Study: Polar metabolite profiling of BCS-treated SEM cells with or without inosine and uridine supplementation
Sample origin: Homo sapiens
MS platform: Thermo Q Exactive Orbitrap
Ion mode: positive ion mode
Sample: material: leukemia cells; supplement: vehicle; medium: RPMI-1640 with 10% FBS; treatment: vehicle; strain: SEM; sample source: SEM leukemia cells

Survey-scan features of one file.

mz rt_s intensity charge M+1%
236.076 459 6.8e5 - -
143.034 459 6.4e5 - -
361.086 459 4.7e5 - -
86.096 459 4.3e5 - -
226.092 459 3.9e5 - -
150.128 459 3.3e5 - -
286.113 459 3.0e5 - -
317.047 459 2.9e5 - -
155.034 459 2.9e5 - -
524.161 459 2.5e5 - -
123.100 459 2.3e5 - -
204.050 459 2.2e5 - -
403.084 459 2.0e5 - -
195.061 459 1.8e5 - -
432.143 460 8.4e5 - -
293.084 460 6.8e5 - -
660.062 460 5.8e5 - -
415.084 460 5.6e5 - -
444.134 460 4.5e5 - -
98.984 460 4.2e5 - -
358.071 460 4.0e5 - -
428.139 460 3.6e5 - -
208.081 460 3.3e5 - -
227.055 460 3.2e5 - -
433.094 460 3.1e5 - -
162.040 460 3.0e5 - -
452.044 460 2.6e5 - -
329.004 460 2.6e5 - -
187.126 460 2.4e5 - -
447.050 460 2.3e5 - -
333.569 460 2.2e5 - -
172.024 460 2.2e5 - -
365.106 460 2.0e5 - -
208.169 460 1.9e5 - -
295.066 460 1.7e5 - -
503.050 461 8.0e5 - -
258.002 461 7.0e5 - -
173.044 461 6.7e5 - -
658.065 461 5.1e5 - -
268.102 461 5.0e5 - -
605.062 461 4.1e5 - -
656.068 461 3.4e5 - -
320.066 461 2.6e5 - -
125.072 461 2.4e5 - -
167.034 461 2.3e5 - -
238.092 461 2.2e5 - -
139.039 461 2.2e5 - -
248.040 461 2.1e5 - -
245.193 461 2.0e5 - -
178.071 461 1.9e5 - -
118.050 461 1.6e5 - -
179.037 461 1.4e5 - -
83.060 462 6.8e5 - -
721.053 462 6.7e5 - -
312.092 462 6.0e5 - -
375.091 462 5.8e5 - -
275.075 462 5.1e5 - -
554.055 462 4.9e5 - -
344.040 462 4.5e5 - -
234.080 462 4.3e5 - -
204.044 462 3.9e5 - -
553.059 462 3.6e5 - -
218.066 462 3.5e5 - -
456.134 462 3.3e5 - -
86.096 462 3.3e5 - -
311.108 462 3.1e5 - -
79.450 462 3.1e5 - -
185.044 462 3.0e5 - -
309.129 462 3.0e5 - -
142.050 462 2.8e5 - -
551.061 462 2.8e5 - -
297.057 462 2.5e5 - -
168.069 462 2.4e5 - -
221.065 462 2.4e5 - -
198.149 462 2.4e5 - -
183.029 462 2.2e5 - -
398.128 462 2.2e5 - -
176.055 462 2.0e5 - -
228.107 462 2.0e5 - -
400.144 462 2.0e5 - -
120.070 462 1.8e5 - -
78.785 462 1.7e5 - -
162.076 462 1.7e5 - -
79.672 462 1.7e5 - -
151.039 462 1.6e5 - -
707.074 463 8.8e5 - -
395.046 463 8.1e5 - -
199.060 463 6.3e5 - -
132.027 463 6.1e5 - -
337.093 463 5.2e5 - -
181.037 463 5.0e5 - -
113.023 463 4.8e5 - -
233.065 463 4.6e5 - -
552.059 463 4.6e5 - -
97.028 463 4.4e5 - -
607.059 463 4.3e5 - -
79.229 463 3.9e5 - -
85.028 463 3.9e5 - -
253.091 463 3.7e5 - -
219.047 463 3.5e5 - -
230.046 463 3.2e5 - -
79.007 463 3.1e5 - -
303.068 463 2.8e5 - -
157.013 463 2.8e5 - -
265.066 463 2.2e5 - -
339.047 463 2.2e5 - -
242.066 463 2.1e5 - -
283.078 463 2.0e5 - -
310.310 463 1.9e5 - -
197.056 463 1.8e5 - -
248.016 463 1.8e5 - -
420.318 463 1.6e5 - -
288.055 464 8.6e5 - -
323.094 464 7.1e5 - -
389.056 464 6.1e5 - -
198.097 464 5.2e5 - -
194.085 464 3.9e5 - -
279.071 464 3.8e5 - -
194.066 464 3.6e5 - -
371.041 464 3.6e5 - -
505.048 464 3.6e5 - -
373.054 464 3.5e5 - -
190.071 464 3.2e5 - -
180.087 464 3.1e5 - -
550.063 464 3.0e5 - -
363.032 464 3.0e5 - -
603.065 464 2.9e5 - -
172.133 464 2.6e5 - -
251.095 464 2.4e5 - -
127.039 464 2.2e5 - -
293.010 464 2.2e5 - -
251.076 464 2.1e5 - -
620.435 464 2.0e5 - -
211.169 464 1.9e5 - -
366.139 464 1.9e5 - -
91.054 464 1.6e5 - -
243.050 466 7.9e5 - -
225.048 466 7.8e5 - -
251.123 466 6.8e5 - -
128.034 466 6.5e5 - -
111.008 466 6.3e5 - -
167.045 466 5.8e5 - -
495.062 466 5.7e5 - -
197.044 466 5.4e5 - -
164.092 466 5.3e5 - -
196.064 466 5.3e5 - -
335.037 466 4.7e5 - -
662.059 466 4.6e5 - -
132.072 466 4.6e5 - -
409.077 466 4.5e5 - -
301.052 466 4.5e5 - -
215.055 466 4.3e5 - -
170.117 466 3.8e5 - -
146.165 466 3.5e5 - -
181.049 466 3.4e5 - -
368.099 466 3.4e5 - -
289.040 466 3.3e5 - -
426.123 466 2.8e5 - -
256.103 466 2.8e5 - -
609.056 466 2.7e5 - -
397.044 466 2.6e5 - -
233.026 466 2.4e5 - -
306.098 466 2.3e5 - -
143.045 466 2.1e5 - -
298.113 466 2.1e5 - -
188.092 466 2.1e5 - -
352.123 466 2.0e5 - -
394.105 466 1.9e5 - -
746.567 466 1.7e5 - -
213.094 466 1.7e5 - -
276.071 467 5.6e5 - -
414.123 467 4.6e5 - -
95.013 467 4.5e5 - -
178.122 467 4.5e5 - -
239.139 467 4.4e5 - -
542.068 467 3.4e5 - -
124.073 467 3.4e5 - -
282.081 467 2.9e5 - -
219.057 467 2.8e5 - -
321.079 467 2.7e5 - -
155.045 467 2.7e5 - -
416.139 467 2.6e5 - -
415.028 467 2.3e5 - -
454.119 467 2.0e5 - -
265.080 467 1.8e5 - -
278.086 468 8.1e5 - -
144.029 468 7.5e5 - -
265.103 468 7.2e5 - -
231.097 468 6.5e5 - -
166.071 468 6.5e5 - -
276.195 468 5.7e5 - -
386.128 468 4.7e5 - -
336.325 468 4.4e5 - -
248.076 468 4.0e5 - -
214.071 468 3.6e5 - -
576.410 468 3.0e5 - -
204.087 468 2.8e5 - -
233.113 468 2.7e5 - -
146.117 468 2.5e5 - -
234.061 468 2.3e5 - -
405.100 468 2.3e5 - -
171.055 468 2.2e5 - -
230.175 468 2.2e5 - -
384.093 468 2.1e5 - -
217.082 468 2.1e5 - -
299.108 468 2.1e5 - -
95.060 468 2.1e5 - -
380.118 468 2.1e5 - -
347.097 468 1.5e5 - -
123.080 468 1.4e5 - -
158.154 469 4.3e5 - -
721.505 469 3.7e5 - -
188.176 469 3.3e5 - -
264.071 469 2.8e5 - -
416.000 469 2.8e5 - -
297.092 469 2.3e5 - -
230.079 469 2.2e5 - -
145.100 469 1.5e5 - -
228.050 469 1.5e5 - -
281.097 470 8.3e5 - -
72.081 470 7.8e5 - -
194.102 470 2.3e5 - -
345.056 470 1.9e5 - -
285.104 470 1.9e5 - -
73.789 470 1.7e5 - -
192.040 471 2.5e5 - -
374.130 471 1.8e5 - -
297.134 471 1.7e5 - -
377.202 471 1.4e5 - -
339.107 474 3.4e5 - -
459.074 474 3.4e5 - -
189.196 474 2.4e5 - -
200.164 474 1.9e5 - -
128.143 474 1.4e5 - -
321.128 474 1.2e5 - -
81.045 474 1.1e5 - -
774.597 474 9.4e4 - -
265.111 475 5.5e5 - -
102.128 475 4.8e5 - -
228.111 475 4.4e5 - -
154.100 475 4.0e5 - -
288.069 475 2.0e5 - -
190.050 475 1.6e5 - -
150.112 475 1.5e5 - -
796.618 475 1.4e5 - -
356.071 475 1.3e5 - -
577.413 475 1.1e5 - -
136.062 476 7.1e5 - -
300.201 476 1.4e5 - -
396.394 476 9.6e4 - -
73.790 477 3.1e5 - -
422.337 477 1.4e5 - -
480.115 477 1.3e5 - -
621.439 477 1.1e5 - -
141.999 477 1.0e5 - -
188.128 477 9.0e4 - -
142.122 477 8.7e4 - -
310.310 477 7.9e4 - -
461.358 478 7.0e5 - -
686.096 478 3.9e5 - -
298.039 478 2.9e5 - -
329.004 478 2.0e5 - -
312.114 478 2.0e5 - -
229.118 478 1.8e5 - -
463.088 479 5.6e5 - -
457.303 479 3.4e5 1 29
114.091 479 2.2e5 - -
316.126 479 2.0e5 - -
170.096 479 1.8e5 - -
152.047 479 1.6e5 - -
237.163 479 1.6e5 - -
445.382 479 1.5e5 - -
410.373 479 1.3e5 - -
213.160 479 1.2e5 - -
71.939 479 1.1e5 - -
328.109 479 1.0e5 - -
147.123 481 8.7e5 - -
151.048 481 3.4e5 - -
173.201 481 2.8e5 - -
191.040 481 2.4e5 - -
163.111 481 1.2e5 - -
280.162 481 1.0e5 - -
128.107 481 9.2e4 - -
582.989 481 8.9e4 - -
293.145 482 3.4e5 - -
462.361 482 2.6e5 - -
123.040 482 2.1e5 - -
130.030 482 1.6e5 - -
202.180 482 1.5e5 - -
95.060 482 1.2e5 - -
277.199 482 1.2e5 - -
130.077 482 1.1e5 - -
216.196 482 9.2e4 - -
117.102 482 8.5e4 - -
130.039 483 4.1e5 - -
361.182 483 3.0e5 - -
152.031 483 1.9e5 - -
163.075 483 1.7e5 - -
256.175 483 1.5e5 - -
570.456 483 1.3e5 - -
225.039 483 1.3e5 - -
350.325 483 1.1e5 - -
130.009 484 8.5e5 - -
169.986 484 2.1e5 - -
130.058 485 6.9e5 - -
130.059 485 6.1e5 - -
105.110 485 2.6e5 - -
178.159 485 2.1e5 - -
150.084 485 2.1e5 - -
219.995 485 1.6e5 - -
283.174 485 1.5e5 - -
358.367 485 1.5e5 - -
173.092 485 1.0e5 - -
85.052 486 4.4e5 - -
507.126 486 4.2e5 - -
143.048 486 2.7e5 - -
92.016 486 2.3e5 - -
112.023 486 1.9e5 - -
420.318 486 1.9e5 - -
127.019 486 1.8e5 - -
190.119 486 1.7e5 - -
409.088 486 1.6e5 - -
199.144 486 1.3e5 - -
125.076 487 6.1e5 - -
398.032 487 5.8e5 - -
365.071 487 4.9e5 - -
376.051 487 2.2e5 - -
253.032 487 2.0e5 - -
74.023 487 1.7e5 - -
125.090 487 1.5e5 - -
614.481 487 1.5e5 - -
523.048 489 5.9e5 - -
147.086 489 5.8e5 - -
419.081 489 4.9e5 - -
501.066 489 4.6e5 1 25
127.021 489 3.0e5 - -
473.119 489 2.6e5 - -
273.018 489 2.5e5 - -
306.263 489 2.5e5 - -
626.079 489 2.4e5 - -
500.055 489 1.8e5 - -
159.113 489 1.8e5 - -
272.043 489 1.8e5 - -
297.081 489 1.6e5 - -
72.044 489 1.6e5 - -
164.143 489 1.5e5 - -
167.048 490 8.1e5 - -
351.055 490 3.0e5 - -
75.031 490 2.6e5 - -
337.073 490 2.4e5 - -
301.114 490 2.3e5 - -
103.955 490 1.6e5 - -
84.042 490 1.1e5 - -
369.085 491 4.1e5 - -
633.066 491 2.2e5 - -
285.057 491 2.1e5 - -
736.099 491 2.0e5 - -
284.097 491 1.5e5 - -
266.086 492 7.6e5 - -
365.105 492 6.7e5 - -
108.011 492 4.7e5 - -
360.149 492 4.2e5 - -
128.034 492 2.9e5 - -
147.096 492 2.6e5 - -
611.085 492 2.5e5 - -
130.021 492 2.2e5 - -
321.079 492 2.1e5 - -
147.056 492 1.9e5 - -
552.077 492 1.5e5 - -
167.082 492 1.3e5 - -
111.055 492 1.3e5 - -
310.111 492 1.1e5 - -
204.069 492 1.1e5 - -
431.079 492 8.8e4 - -
537.042 493 8.1e5 - -
275.087 493 2.3e5 - -
395.081 493 2.3e5 - -
376.067 493 1.8e5 - -
80.049 493 1.8e5 - -
292.972 493 1.2e5 - -
323.060 494 3.8e5 - -
310.039 494 2.4e5 - -
248.076 494 2.4e5 - -
312.092 494 2.3e5 - -
158.096 494 1.8e5 - -
663.452 494 1.6e5 - -
97.028 495 3.4e5 - -
399.033 495 3.2e5 - -
389.011 495 2.1e5 - -
113.023 497 7.8e5 - -
373.037 497 7.4e5 - -
206.066 497 5.7e5 - -
319.063 497 4.6e5 - -
111.007 497 4.4e5 - -
418.960 497 3.3e5 - -
508.054 497 2.4e5 - -
217.082 497 2.2e5 - -
538.044 497 2.1e5 - -
130.067 497 2.0e5 - -
182.081 497 1.8e5 - -
